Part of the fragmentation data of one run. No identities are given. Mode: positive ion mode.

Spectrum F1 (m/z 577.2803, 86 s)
strong (>30%): 276.137 302.151 318.164 575.282 577.280
medium (5-30%): 84.081 120.081 129.103 212.138 217.136 227.175 245.133 261.122 300.169 303.151 316.221 318.666 319.169 331.161 428.215 429.223 513.286
weak (<5%): 86.097 188.073 194.132 244.158 277.140 373.186

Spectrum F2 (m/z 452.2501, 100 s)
strong (>30%): 181.135 244.128
medium (5-30%): 130.051 147.074 153.140 182.136 209.127 230.111 245.136
weak (<5%): 84.066 86.097 110.069 120.082 129.101 133.055 136.075 202.064 227.106 229.147 235.144 280.127 291.125 308.169 328.695 379.201 449.699 450.249 452.251

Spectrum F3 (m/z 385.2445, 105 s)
strong (>30%): 169.134 197.128 286.176 385.246
medium (5-30%): 86.096 98.059 110.070 183.149 189.122 198.133 211.142 217.118 287.179 310.210 315.155 363.179
weak (<5%): 84.045 84.080 129.103 155.094 170.142 235.117 237.124 259.133 288.184 311.215 317.072 364.177

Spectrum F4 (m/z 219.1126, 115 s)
strong (>30%): 120.080 219.114
medium (5-30%): 113.032 121.083 146.096 191.115
weak (<5%): 84.083 86.110 93.069 102.966 103.052 105.072 117.060 118.061 122.069 128.056 128.106 129.069 130.073 133.100 144.083 145.082 156.070 170.058 174.094 177.103 187.051 192.132

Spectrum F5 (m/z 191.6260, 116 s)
strong (>30%): 86.096 110.072
medium (5-30%): 83.058 87.101 93.047 111.071 112.953 132.046 138.065 147.051 147.070 166.061 168.019 178.131 179.129 180.119
weak (<5%): 108.048 131.927 132.084 141.962 156.079 159.107 167.969 179.145

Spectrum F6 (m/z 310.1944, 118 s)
strong (>30%): 136.074 235.144
medium (5-30%): 84.080 119.048 129.101 130.087 137.076 147.113 183.150 211.143 236.146 260.195
weak (<5%): 86.093 91.055 98.059 110.068 118.065 120.062 120.079 148.111 156.077 179.127 184.149 195.111 197.129 242.189 261.200 263.139

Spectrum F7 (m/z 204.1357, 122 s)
strong (>30%): 120.082 129.101
medium (5-30%): 84.081 117.052 121.084 146.126 149.062 166.087 167.086 188.069
weak (<5%): 85.078 96.076 104.061 105.042 112.075 113.035 120.059 130.066 130.101 136.076 145.076 159.092 160.073 163.081 168.089 173.051 179.147 197.166

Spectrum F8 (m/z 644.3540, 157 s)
strong (>30%): 229.155 344.182 530.298 588.304
medium (5-30%): 120.080 127.086 155.082 199.108 217.134 227.102 229.122 230.157 245.128 302.149 345.184 376.223 415.234 531.301 589.307
weak (<5%): 143.117 171.113 247.129 268.166 274.154 284.141 399.204 512.288 532.303

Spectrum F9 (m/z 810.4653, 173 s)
strong (>30%): 263.138 360.192
medium (5-30%): 183.149 195.112 200.137 264.142 361.195
weak (<5%): 86.095 126.053 155.119 167.117 169.135 197.126 211.142 212.104 215.136 228.132 229.151 245.112 294.181 308.200 362.196 391.232 409.243 426.268 459.257 537.305 638.348

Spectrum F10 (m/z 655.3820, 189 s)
strong (>30%): 229.154 326.208
medium (5-30%): 86.097 116.069 130.065 183.145 230.156 244.126 263.138 327.214 328.215 330.180 440.244
weak (<5%): 120.086 126.055 172.073 185.163 188.143 193.133 213.085 215.140 245.131 285.161 302.183 311.110 331.184 332.208 427.240

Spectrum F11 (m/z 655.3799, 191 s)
strong (>30%): 229.153 326.207
medium (5-30%): 86.096 130.066 217.095 230.166 244.124 263.137 302.190 327.209 330.180 440.254 655.381
weak (<5%): 87.099 98.063 141.103 166.087 167.122 218.132 230.118 243.147 245.117 280.176 299.147 303.187 331.181 360.193 427.237

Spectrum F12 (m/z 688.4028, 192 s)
strong (>30%): 244.131 249.159 440.250
medium (5-30%): 137.104 147.075 183.147 193.168 221.164 228.100 229.151 230.114 237.160 250.164 251.104 310.147 326.209 441.253
weak (<5%): 135.091 152.140 169.131 194.171 195.181 206.082 216.140 217.134 263.098 342.181 360.184

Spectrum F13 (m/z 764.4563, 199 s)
strong (>30%): 244.130 440.253
medium (5-30%): 86.097 130.048 147.075 169.135 183.153 212.102 229.156 245.133 422.258 441.252 521.327 761.392
weak (<5%): 115.091 116.072 174.126 184.072 184.131 225.070 227.102 263.143 289.166 325.214 343.203 344.179 360.197 511.274

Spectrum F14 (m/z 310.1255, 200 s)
strong (>30%): 123.115 141.016 263.126 310.127
medium (5-30%): 81.068 95.085 263.076 264.129 264.152 308.125
weak (<5%): 82.071 95.017 116.073 124.117 135.115 136.045 155.145 165.098 189.123 199.114 239.194 244.163 254.080 265.110 281.084 284.227 289.119 308.190

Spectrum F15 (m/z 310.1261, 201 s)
strong (>30%): 123.115 141.014 263.126 310.122
medium (5-30%): 84.080 97.068 121.098 124.123 142.015 149.132 155.146 157.036 171.060 188.082 194.076 217.136 254.080 264.128 265.092 266.105 266.919 267.115 270.142 279.120 288.171 299.133 308.128 308.182

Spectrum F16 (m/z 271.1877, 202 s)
strong (>30%): 271.188
medium (5-30%): 88.077 149.109 195.142 196.140 255.160
weak (<5%): 96.085 106.087 109.099 119.075 123.080 123.119 139.076 140.147 159.070 163.073 168.086 177.129 185.134 198.129 211.148 219.015 227.076 228.140 230.240 243.099 251.146 257.124

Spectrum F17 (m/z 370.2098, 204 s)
strong (>30%): 178.060 206.056 229.155 273.134 301.130
medium (5-30%): 86.097 110.026 160.047 170.083 179.060 183.145 184.083 185.127 186.099 188.047 188.076 215.128 217.019 239.996 240.053 255.129 270.184 274.138 275.152 283.189 302.136 355.226 368.208

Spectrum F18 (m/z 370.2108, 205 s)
strong (>30%): 178.062 206.056 229.153 273.134 301.125
medium (5-30%): 81.068 119.075 134.106 156.140 160.051 161.050 163.980 172.077 183.088 188.044 188.069 189.050 199.020 208.023 274.140 275.143 277.170 302.135 303.138 321.129 353.155 355.082 370.214

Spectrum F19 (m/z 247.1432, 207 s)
strong (>30%): 145.075 201.139 247.146
medium (5-30%): 121.090 132.071 133.076 134.076 143.065 145.034 146.075 155.076 159.090 163.106 183.101 202.139 245.119
weak (<5%): 118.063 120.076 160.093 166.958 172.093 181.084 192.074 231.143 245.015 245.142

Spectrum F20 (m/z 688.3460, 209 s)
strong (>30%): 183.150 211.145 240.077 326.205 335.149 363.143 460.196
medium (5-30%): 86.095 116.070 117.077 155.066 184.150 194.070 222.067 229.155 230.115 241.077 250.063 268.071 278.172 327.210 336.156 364.151 365.218 461.198 573.284 574.286 686.386

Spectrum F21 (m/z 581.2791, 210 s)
strong (>30%): 581.280
medium (5-30%): 155.077 322.217 368.162 395.694 483.224 531.751 532.236 532.738 572.757 573.274
weak (<5%): 127.039 177.106 187.085 217.130 246.115 275.197 333.147 338.667 350.121 395.159 407.263 411.139 438.197 458.220 522.730 523.730 574.131

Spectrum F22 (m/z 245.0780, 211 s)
strong (>30%): 120.081 154.073 245.077
medium (5-30%): 121.077 153.054 181.098 214.093 217.125 233.107
weak (<5%): 98.055 103.053 118.087 124.085 125.120 126.076 149.026 162.010 166.165 182.026 186.044 212.098 213.094 224.005 241.005

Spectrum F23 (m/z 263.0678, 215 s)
strong (>30%): 263.066
medium (5-30%): 120.080 133.059 162.940 200.861 203.012 209.060 221.998 252.077
weak (<5%): 91.050 108.054 178.054 179.186 195.018 206.068 207.027 217.089 243.055 245.029 258.943

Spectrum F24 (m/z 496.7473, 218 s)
strong (>30%): 485.238 485.743
medium (5-30%): 85.027 146.024 146.994 170.996 189.173 203.022 238.053 249.026 265.059 267.036 305.016 314.157 412.210 421.723 451.077 451.102 476.235 477.239 486.220 486.258
weak (<5%): 166.985 213.016 229.158 243.046 279.010 496.743

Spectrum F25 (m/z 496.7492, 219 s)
strong (>30%): 485.238 485.746
medium (5-30%): 79.052 86.097 98.982 120.081 136.055 136.076 161.010 170.997 177.074 183.075 183.094 210.128 231.018 249.025 256.048 256.250 297.198 389.185 399.237 401.715 408.887 448.664 476.237 486.249 494.259 494.344

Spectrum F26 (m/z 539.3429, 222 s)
strong (>30%): 215.137
medium (5-30%): 75.041 149.059 167.062 170.098 184.143 205.015 209.130 212.070 213.091 214.111 214.132 216.141 225.166 234.135 252.164 264.144 267.200 285.122 298.139 309.699 326.201 418.232 418.260 451.487 498.491 507.743 510.004

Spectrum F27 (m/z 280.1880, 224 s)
strong (>30%): 280.185
medium (5-30%): 120.084 124.006 127.985 151.155 167.106 178.076 179.011 195.085 197.086 200.100 201.047 205.193 222.152 235.086 247.136 252.045 260.084
weak (<5%): 81.068 153.053 277.112 278.096

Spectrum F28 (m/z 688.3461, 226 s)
strong (>30%): 183.151 211.144 268.070 326.208 335.149 363.144
medium (5-30%): 116.070 165.060 229.156 250.041 250.062 251.067 268.015 272.121 310.215 327.206 336.151 364.145 377.221 378.213 380.185 449.901 460.202 461.196 546.275 573.320 574.282 688.347

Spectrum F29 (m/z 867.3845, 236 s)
strong (>30%): 437.194 453.169
medium (5-30%): 438.199 439.201 454.175 455.174
weak (<5%): 134.071 180.104 197.101 211.143 235.106 236.107 277.101 281.136 303.122 351.087 359.217 362.978 416.207 416.893 437.142 439.254 450.174 456.177 518.004 622.244 684.661 845.235

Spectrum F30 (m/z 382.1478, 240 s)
strong (>30%): 213.037 335.147 382.149
medium (5-30%): 123.119 214.041 336.151 337.130
weak (<5%): 119.038 129.101 140.069 160.028 181.132 187.094 200.031 212.997 234.146 283.158 284.141 291.090 307.921 316.150 317.090 317.672 338.134 340.943 349.166 368.167 373.688

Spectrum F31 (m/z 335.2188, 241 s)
strong (>30%): 333.157 333.659
medium (5-30%): 86.094 98.977 128.987 132.103 145.976 147.021 149.012 168.036 177.011 200.024 219.022 219.050 221.047 228.056 237.029 255.039 257.037 285.174 311.039 311.072 314.714 321.047 324.147 331.114 333.218 335.216

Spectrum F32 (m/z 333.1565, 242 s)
strong (>30%): 333.155
medium (5-30%): 131.001 147.032 149.012 167.021 191.029 219.020 228.058 237.023 255.041 261.131 293.058
weak (<5%): 145.051 152.985 159.000 161.017 169.039 189.003 201.004 219.052 232.049 252.126 280.168 284.135 294.064 315.176 324.164 331.123

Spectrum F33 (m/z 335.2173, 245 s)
strong (>30%): 335.214
medium (5-30%): 84.080 84.956 86.104 97.026 133.015 154.015 158.938 167.021 168.007 189.052 227.043 228.061 231.090 242.035 249.104 252.135 262.107 269.105 270.254 304.052 312.137 312.174 313.116 331.082 331.117 333.152 333.658

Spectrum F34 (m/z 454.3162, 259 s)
strong (>30%): 142.122 285.239 454.315
medium (5-30%): 100.074 156.139 195.136 354.223
weak (<5%): 81.074 82.061 149.131 151.146 167.113 170.151 180.041 218.138 222.914 267.894 286.247 286.925 305.052 306.116 307.676 309.079 314.201 322.104 354.177 362.010 380.253

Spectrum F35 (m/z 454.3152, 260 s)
strong (>30%): 142.124 454.317
medium (5-30%): 100.072 156.135 195.139 281.173 285.245 354.225
weak (<5%): 83.086 85.063 109.103 177.124 211.146 223.099 238.160 244.868 258.902 283.172 295.209 300.914 318.102 340.156 343.014 355.233 373.005 410.226 413.037 421.022

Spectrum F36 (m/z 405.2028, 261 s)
strong (>30%): 405.200
medium (5-30%): 138.923 147.029 148.995 157.008 174.046 185.084 187.024 191.064 192.877 194.838 200.029 204.136 217.042 244.123 245.077 249.047 257.220 301.183 313.824 316.006 322.057 370.059 375.233 388.192 389.221 403.071 403.228

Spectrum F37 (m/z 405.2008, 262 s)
strong (>30%): 405.201
medium (5-30%): 110.081 115.076 136.074 218.033 229.974 245.941 249.019 263.093 279.191 297.061 324.226 356.680
weak (<5%): 130.052 140.052 148.996 180.057 198.127 248.019 250.938 266.969 296.871 325.170 349.179 358.903 361.734 368.277 394.655

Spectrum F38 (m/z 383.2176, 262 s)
strong (>30%): 183.040 257.213
medium (5-30%): 98.982 116.070 121.991 123.075 127.010 134.885 155.016 179.100 201.036 208.128 215.147 226.019 246.130 248.906 257.092 258.215 259.206 264.044 279.042 309.122 316.067 321.092 333.072 337.866 339.977 364.132

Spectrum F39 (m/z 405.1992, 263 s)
strong (>30%): 405.200
medium (5-30%): 105.002 125.041 133.069 144.082 145.965 148.992 150.106 153.988 158.059 162.906 187.032 196.088 206.065 250.894 268.106 275.148 289.025 298.886 343.241 353.013 361.059 361.264 363.117 367.183 377.167 387.197 400.093

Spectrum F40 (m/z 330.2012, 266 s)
strong (>30%): 330.201
medium (5-30%): 109.037 116.068 124.088 142.047 146.907 176.883 184.006 188.070 190.961 246.921 261.155 262.096 279.147 282.094 285.091 287.119 305.909 319.092 320.967 324.909 328.191
weak (<5%): 155.139

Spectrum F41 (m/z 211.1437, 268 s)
strong (>30%): 211.145
medium (5-30%): 82.014 86.097 91.054 95.084 98.057 99.061 114.090 154.077 155.157 169.094 170.036

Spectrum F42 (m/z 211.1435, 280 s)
strong (>30%): 211.145
medium (5-30%): 86.093 98.988 99.057 115.089 138.129 151.996 154.085 165.961 168.140 177.018 183.145 186.986 187.071 192.146 195.054
weak (<5%): 182.993

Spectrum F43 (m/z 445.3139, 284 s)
strong (>30%): 445.314
weak (<5%): 80.951 145.029 159.005 212.936 229.155 233.085 245.125 249.111 253.158 267.096 274.013 289.161 301.220 315.195 316.976 318.931 327.142 346.791 354.899 357.716 361.031 383.099 391.441 399.203 438.720 441.051 443.545

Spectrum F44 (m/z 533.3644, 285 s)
strong (>30%): 533.367
medium (5-30%): 134.070 229.150
weak (<5%): 98.094 121.084 127.084 130.074 200.128 203.042 214.953 219.054 243.888 246.917 273.935 279.066 284.084 288.111 302.831 319.091 330.931 333.908 347.234 367.931 387.271 405.173 448.205 459.324 492.844

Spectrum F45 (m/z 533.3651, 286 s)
strong (>30%): 229.156 533.362
medium (5-30%): 87.979 133.973 167.123 186.088 197.010 223.934 227.007 246.100 259.918 277.095 279.134 291.019 298.146 319.090 336.389 348.140 364.677 398.944 410.116 418.681 425.931 451.497 473.715 512.663 529.925 530.172

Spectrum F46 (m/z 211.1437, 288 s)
strong (>30%): 211.145
medium (5-30%): 80.946 98.059 126.080 143.997 152.081 154.073 155.153 170.119 171.988 201.925 206.974
weak (<5%): 84.957 116.003 125.985 153.064 162.010 194.106

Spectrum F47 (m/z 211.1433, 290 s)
strong (>30%): 211.145
medium (5-30%): 86.098 98.060 138.129 144.001 145.988 153.130 154.077 162.008 171.008 172.073 173.120 183.151 185.156 186.968 207.053

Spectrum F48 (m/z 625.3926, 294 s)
strong (>30%): 625.396
medium (5-30%): 204.970 245.939 415.970 455.991 622.021 623.043
weak (<5%): 89.058 135.003 155.078 160.922 181.959 182.127 222.001 229.153 247.932 267.942 271.153 286.194 288.920 295.041 351.955 359.029 395.006 475.984 547.118 589.322 605.391

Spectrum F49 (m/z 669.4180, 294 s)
strong (>30%): 669.419
medium (5-30%): 232.094 312.049 317.163 359.163 438.313 441.189 473.278 490.948 624.157 666.450
weak (<5%): 145.050 219.919 235.136 246.114 287.090 331.166 347.155 355.074 361.361 422.228 434.783 435.226 462.054 468.790 489.214 583.681 658.681

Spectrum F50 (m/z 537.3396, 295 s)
strong (>30%): 537.339
medium (5-30%): 80.948 103.056 128.960 153.003 171.008 195.226 206.039 234.957 276.800 303.096 306.777 324.923 344.811 348.210 352.971 368.859 391.239 403.651 417.731 439.662 460.437 477.060 498.489 507.501 514.684 517.026 517.201

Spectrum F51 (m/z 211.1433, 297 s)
strong (>30%): 211.142
medium (5-30%): 86.099 98.062 110.060 120.083 125.989 141.055 145.048 166.078 167.150 188.968 204.981
weak (<5%): 80.950 83.021 168.142 188.064

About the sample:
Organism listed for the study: Homo sapiens
MS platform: maXis
Run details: extract: SPE, 100% methanol elution; material: culture supernatant; setting: anaerobic; medium: tryptic soy broth; strain: Peptostreptococcaceae sp. AS15; method: C18 reverse phase, positive ESI, maXis Impact HD
Title: HMP cultures full set
Keywords: bacteria, cultures, gut
Repository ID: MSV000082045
